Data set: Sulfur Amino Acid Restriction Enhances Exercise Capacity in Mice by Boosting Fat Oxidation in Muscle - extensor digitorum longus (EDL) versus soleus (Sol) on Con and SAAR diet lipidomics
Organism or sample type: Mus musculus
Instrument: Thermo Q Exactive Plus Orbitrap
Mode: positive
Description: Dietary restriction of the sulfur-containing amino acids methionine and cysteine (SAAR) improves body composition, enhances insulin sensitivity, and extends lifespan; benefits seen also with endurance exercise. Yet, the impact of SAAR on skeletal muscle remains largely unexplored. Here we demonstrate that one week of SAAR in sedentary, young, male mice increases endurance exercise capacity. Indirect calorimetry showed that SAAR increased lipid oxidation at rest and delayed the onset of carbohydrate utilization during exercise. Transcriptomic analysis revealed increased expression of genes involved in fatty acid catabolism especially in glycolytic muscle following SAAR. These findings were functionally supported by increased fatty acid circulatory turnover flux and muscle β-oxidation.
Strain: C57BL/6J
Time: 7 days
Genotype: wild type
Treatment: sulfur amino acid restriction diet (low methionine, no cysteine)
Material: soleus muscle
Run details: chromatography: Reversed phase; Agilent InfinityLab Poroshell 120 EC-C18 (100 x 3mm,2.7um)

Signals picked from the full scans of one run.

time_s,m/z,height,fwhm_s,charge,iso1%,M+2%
720,564.534,4.2e5,12,-,-,-
720,526.316,3.7e5,19,-,-,-
720,676.302,3.5e5,7,-,-,-
720,254.018,3.3e5,10,-,-,-
722,964.613,2.6e6,10,1,60,20
722,444.367,1.3e6,8,1,17,-
722,950.634,1.2e6,10,1,61,-
722,376.297,8.9e5,10,-,-,-
722,840.572,8.1e5,8,1,64,-
722,820.547,7.4e5,10,1,44,-
722,484.377,6.1e5,11,1,42,-
722,698.284,6.0e5,7,-,-,-
722,564.365,5.4e5,6,-,-,-
722,332.156,5.3e5,10,-,-,-
722,404.315,4.7e5,8,-,-,-
722,548.307,4.6e5,11,-,-,-
722,412.260,4.2e5,7,-,-,-
722,425.359,3.8e5,10,-,-,-
722,440.313,3.8e5,6,-,-,-
722,677.357,3.6e5,11,-,-,-
722,503.443,3.5e5,11,-,-,-
722,423.346,3.3e5,14,-,-,-
722,603.495,3.3e5,11,-,-,-
722,347.330,3.2e5,86,-,-,-
723,393.296,2.1e6,14,1,27,26
723,449.323,2.0e6,8,1,30,-
723,969.569,1.8e6,8,1,74,19
723,357.314,1.6e6,81,1,24,-
723,844.545,1.0e6,11,1,56,-
723,739.574,1.0e6,11,1,58,-
723,513.270,1.0e6,12,1,31,-
723,955.589,9.6e5,8,1,61,-
723,355.299,9.2e5,90,1,25,-
723,568.529,8.5e5,17,1,33,-
723,517.459,8.3e5,10,1,40,-
723,345.314,8.1e5,83,-,-,-
723,451.339,7.4e5,10,-,-,-
723,445.328,6.9e5,8,-,-,-
723,796.545,6.9e5,8,-,-,-
723,427.356,6.9e5,36,-,-,-
723,467.349,6.9e5,10,-,-,-
723,774.563,6.8e5,10,1,58,-
723,479.349,6.6e5,11,-,-,-
723,587.500,6.4e5,11,1,35,-
723,506.360,6.4e5,7,-,-,-
723,266.172,5.9e5,12,-,-,-
723,481.364,5.9e5,11,1,32,-
723,397.307,5.9e5,11,-,-,-
723,467.204,5.9e5,8,-,-,-
723,573.484,5.8e5,10,-,-,-
723,329.242,5.7e5,15,-,-,-
723,477.333,5.7e5,11,-,-,-
723,321.239,5.6e5,12,-,-,-
723,826.594,5.6e5,8,1,51,-
723,332.292,5.1e5,10,-,-,-
723,553.389,4.9e5,10,-,-,-
723,802.596,4.9e5,8,-,-,-
723,389.339,4.9e5,15,-,-,-
723,557.489,4.8e5,10,-,-,-
723,717.552,4.7e5,10,-,-,-
723,428.313,4.6e5,6,-,-,-
723,726.507,4.6e5,12,-,-,-
723,477.318,4.5e5,7,-,-,-
723,748.488,4.5e5,7,-,-,-
723,399.323,4.3e5,12,-,-,-
723,405.333,4.2e5,11,-,-,-
723,433.292,4.2e5,10,-,-,-
723,460.363,4.1e5,11,-,-,-
723,860.540,3.9e5,8,-,-,-
723,507.364,3.7e5,8,-,-,-
723,842.530,3.7e5,10,-,-,-
723,547.433,3.7e5,10,-,-,-
723,293.208,3.6e5,12,-,-,-
723,381.166,3.6e5,15,-,-,-
723,465.333,3.5e5,10,-,-,-
723,739.594,3.5e5,14,1,54,-
724,704.634,3.1e6,11,1,26,-
724,870.561,2.7e6,8,1,53,-
724,463.354,2.7e6,10,1,32,-
724,822.562,2.7e6,11,1,54,28
724,421.328,2.5e6,8,1,24,16
724,358.200,2.3e6,130,1,21,-
724,423.213,2.0e6,11,1,24,-
724,702.506,1.7e6,11,1,44,-
724,465.369,1.7e6,10,1,30,-
724,724.488,1.5e6,8,1,50,-
724,363.286,1.4e6,8,-,-,-
724,483.271,1.4e6,12,-,-,-
724,864.572,1.4e6,8,1,51,-
724,707.605,1.4e6,11,1,54,-
724,359.330,1.4e6,56,-,-,-
724,842.590,1.3e6,10,1,58,-
724,407.312,1.1e6,11,1,21,-
724,377.302,1.1e6,10,-,-,-
724,439.355,1.1e6,17,1,32,-
724,465.466,1.0e6,12,1,32,-
724,363.156,9.8e5,11,-,-,-
724,451.354,9.3e5,10,1,30,-
724,487.448,8.9e5,7,-,-,-
724,466.258,8.4e5,17,1,28,-
724,343.299,7.1e5,28,-,-,-
724,696.269,6.2e5,7,-,-,-
724,487.375,6.2e5,8,-,-,-
724,751.631,6.0e5,8,1,58,-
724,449.338,5.9e5,11,-,-,-
724,435.344,5.7e5,11,-,-,-
724,721.584,5.7e5,8,-,-,-
724,453.369,5.5e5,10,-,-,-
724,259.169,5.3e5,18,-,-,-
724,403.356,5.3e5,31,-,-,-
724,471.213,5.3e5,12,-,-,-
724,433.328,5.1e5,10,-,-,-
724,830.531,5.0e5,11,1,51,-
724,477.355,5.0e5,11,-,-,-
724,379.296,4.9e5,10,-,-,-
724,437.339,4.9e5,14,-,-,-
724,461.338,4.8e5,11,-,-,-
724,467.385,4.7e5,10,-,-,-
724,465.318,4.4e5,8,-,-,-
724,605.511,4.4e5,10,-,-,-
724,469.364,4.2e5,10,-,-,-
724,447.323,4.2e5,10,-,-,-
724,497.359,4.2e5,8,-,-,-
724,559.505,4.1e5,8,-,-,-
724,862.558,4.1e5,8,-,-,-
724,453.334,4.0e5,11,-,-,-
724,670.253,3.8e5,6,-,-,-
724,512.300,3.8e5,32,-,-,-
724,463.340,3.8e5,10,-,-,-
724,798.563,3.7e5,8,-,-,-
724,463.136,3.7e5,10,-,-,-
724,358.308,3.6e5,8,-,-,-
724,416.372,3.5e5,8,-,-,-
724,441.224,3.5e5,18,-,-,-
724,505.422,3.4e5,10,-,-,-
724,589.516,3.3e5,14,-,-,-
724,304.260,3.3e5,10,-,-,-
726,800.579,1.8e6,8,1,49,-
726,585.240,1.4e6,10,1,22,-
726,499.093,1.2e6,10,1,28,64
726,385.245,8.6e5,8,-,-,-
726,822.186,7.8e5,14,1,44,-
726,482.493,7.2e5,12,1,40,-
726,790.537,6.1e5,19,1,54,-
726,590.195,5.5e5,8,-,-,-
726,533.884,5.5e5,8,-,-,-
726,593.941,5.3e5,12,-,-,-
726,665.595,4.5e5,59,-,-,-
726,428.373,4.4e5,19,-,-,-
726,593.905,4.3e5,8,-,-,-
726,808.549,4.2e5,15,-,-,-
726,691.313,4.2e5,10,-,-,-
726,521.075,3.9e5,7,-,-,-
726,645.542,3.9e5,12,-,-,-
726,762.128,3.8e5,11,-,-,-
726,774.504,3.6e5,7,-,-,-
726,485.359,3.4e5,11,-,-,-
727,675.543,2.0e6,8,1,40,-
727,824.543,1.8e6,14,1,50,-
727,697.525,1.4e6,7,1,42,-
727,846.525,1.1e6,8,1,46,-
727,433.365,8.2e5,12,-,-,-
727,678.298,6.3e5,6,-,-,-
727,529.458,4.5e5,8,-,-,-
727,814.558,4.4e5,8,1,48,-
727,489.356,3.9e5,11,-,-,-
727,557.381,3.7e5,6,-,-,-
727,419.349,3.6e5,12,-,-,-
727,351.286,3.6e5,6,-,-,-
727,728.258,3.5e5,8,-,-,-
727,454.108,3.5e5,7,-,-,-
728,478.316,1.3e6,29,1,25,-
728,418.258,1.3e6,36,1,27,-
728,447.381,1.1e6,12,1,28,-
728,570.545,6.3e5,14,1,38,-
728,326.341,5.5e5,8,-,-,-
728,355.320,5.1e5,10,-,-,-
728,405.372,5.1e5,115,-,-,-
728,339.325,4.5e5,31,-,-,-
728,341.304,4.4e5,12,-,-,-
728,639.437,3.6e5,10,-,-,-
728,533.491,3.4e5,14,-,-,-
728,535.508,3.3e5,36,-,-,-
728,479.445,3.2e5,8,-,-,-
730,365.302,1.1e6,14,-,-,-
730,367.155,6.4e5,8,-,-,-
731,449.434,1.1e6,13,1,34,-
731,552.534,7.5e5,35,-,-,-
731,466.461,7.1e5,10,1,32,-
731,660.609,5.3e5,7,-,-,-
731,655.375,3.4e5,14,-,-,-
731,784.676,3.3e5,13,-,-,-
733,623.385,5.8e5,8,1,45,-
733,676.302,5.6e5,10,-,-,-
733,371.315,4.9e5,11,-,-,-
733,494.492,4.7e5,11,-,-,-
733,463.487,4.1e5,14,-,-,-
734,496.414,4.4e5,10,-,-,-
734,818.733,4.3e5,56,1,52,-
734,724.728,4.1e5,10,1,53,-
